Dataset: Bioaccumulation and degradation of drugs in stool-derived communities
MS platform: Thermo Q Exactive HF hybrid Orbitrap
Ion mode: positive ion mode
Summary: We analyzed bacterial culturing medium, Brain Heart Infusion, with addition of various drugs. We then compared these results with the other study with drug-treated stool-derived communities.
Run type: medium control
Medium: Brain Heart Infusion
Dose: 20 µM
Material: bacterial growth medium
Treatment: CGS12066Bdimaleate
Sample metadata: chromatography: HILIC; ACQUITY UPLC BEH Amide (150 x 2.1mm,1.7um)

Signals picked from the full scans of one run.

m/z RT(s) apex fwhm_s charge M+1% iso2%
475.311 22 6.8e5 2 - - -
565.567 22 3.4e5 2 - - -
488.194 22 1.5e6 2 - - -
490.192 22 8.9e5 2 - - -
200.996 23 3.5e6 12 - - -
614.464 23 2.3e6 2 - - -
205.144 23 2.0e6 2 - - -
125.071 23 1.6e6 4 - - -
358.201 23 1.4e6 2 - - -
605.392 23 1.2e6 2 1 40 -
201.991 23 8.3e5 3 - - -
222.170 23 8.3e5 2 - - -
341.924 23 6.5e5 6 - - -
477.365 23 5.8e5 2 - - -
279.159 23 5.6e5 4 - - -
230.140 23 3.8e5 3 - - -
630.459 23 3.3e5 2 - - -
351.235 23 3.3e6 2 - - -
338.342 23 2.3e6 2 - - -
177.112 23 2.1e6 1 - - -
207.138 23 6.8e5 1 - - -
586.432 23 5.6e5 1 - - -
135.081 23 4.7e5 3 - - -
384.347 23 4.2e5 4 - - -
602.427 23 4.2e5 1 - - -
327.008 23 3.6e5 4 - - -
559.166 23 3.4e6 2 1 31 19
454.262 23 2.5e6 2 - - -
381.298 23 2.4e6 1 - - -
500.267 23 1.9e6 2 - - -
213.139 23 1.9e6 2 - - -
239.128 23 1.1e6 2 - - -
163.076 23 7.6e5 2 - - -
220.170 23 6.2e5 3 - - -
158.154 23 5.3e5 4 - - -
393.220 23 5.2e5 2 - - -
172.956 24 3.6e6 2 - - -
600.192 24 2.7e6 2 1 36 39
130.050 24 2.3e6 2 - - -
359.316 24 2.1e6 2 1 25 -
592.390 24 1.7e6 2 - - -
217.107 24 1.5e6 2 - - -
248.148 24 1.4e6 2 - - -
147.113 24 1.0e6 2 - - -
174.953 24 9.5e5 2 - - -
188.001 24 8.0e5 2 - - -
165.139 24 7.6e5 2 - - -
199.975 24 6.4e5 2 - - -
213.983 24 6.3e5 2 - - -
341.305 24 4.6e5 2 - - -
331.285 24 4.1e6 2 1 23 -
531.134 24 3.8e6 2 1 28 16
355.284 24 3.3e6 2 - - -
572.161 24 3.3e6 2 1 34 28
373.295 24 3.2e6 2 - - -
222.185 24 2.8e6 3 - - -
234.132 24 2.6e6 2 - - -
250.165 24 2.0e6 2 - - -
426.230 24 1.8e6 2 - - -
472.236 24 1.6e6 2 - - -
348.311 24 1.6e6 2 - - -
135.092 24 1.5e6 2 - - -
226.012 24 1.1e6 12 - - -
64.016 24 1.0e6 3 - - -
178.123 24 1.0e6 2 - - -
175.119 24 9.6e5 4 - - -
313.274 24 9.4e5 2 - - -
151.123 24 8.9e5 2 - - -
376.343 24 7.5e5 2 - - -
529.139 24 5.1e5 2 - - -
239.237 24 5.0e5 2 - - -
345.264 25 3.8e6 2 - - -
337.127 25 1.7e6 2 - - -
207.087 25 1.7e6 2 - - -
229.134 25 1.4e6 2 - - -
150.091 25 1.2e6 2 - - -
311.186 25 1.1e6 2 - - -
262.075 25 9.6e5 2 - - -
306.218 25 8.3e5 2 - - -
222.113 25 4.8e5 3 - - -
255.159 25 3.6e5 2 - - -
73.065 25 3.1e6 2 - - -
146.060 25 1.5e6 1 - - -
164.107 25 1.1e6 3 - - -
209.165 25 1.1e6 2 - - -
119.086 25 9.5e5 2 - - -
236.128 25 9.2e5 2 - - -
151.076 25 9.1e5 2 - - -
228.196 25 8.6e5 3 - - -
206.081 25 7.7e5 3 - - -
198.113 25 7.3e5 3 - - -
251.185 25 7.0e5 3 - - -
322.212 25 6.1e5 2 - - -
262.155 25 5.1e5 2 - - -
91.055 25 3.7e5 5 - - -
181.134 25 4.0e6 2 - - -
207.186 25 3.9e6 1 - - -
430.201 25 3.4e6 2 - - -
111.021 25 3.2e6 2 - - -
138.091 25 3.0e6 2 - - -
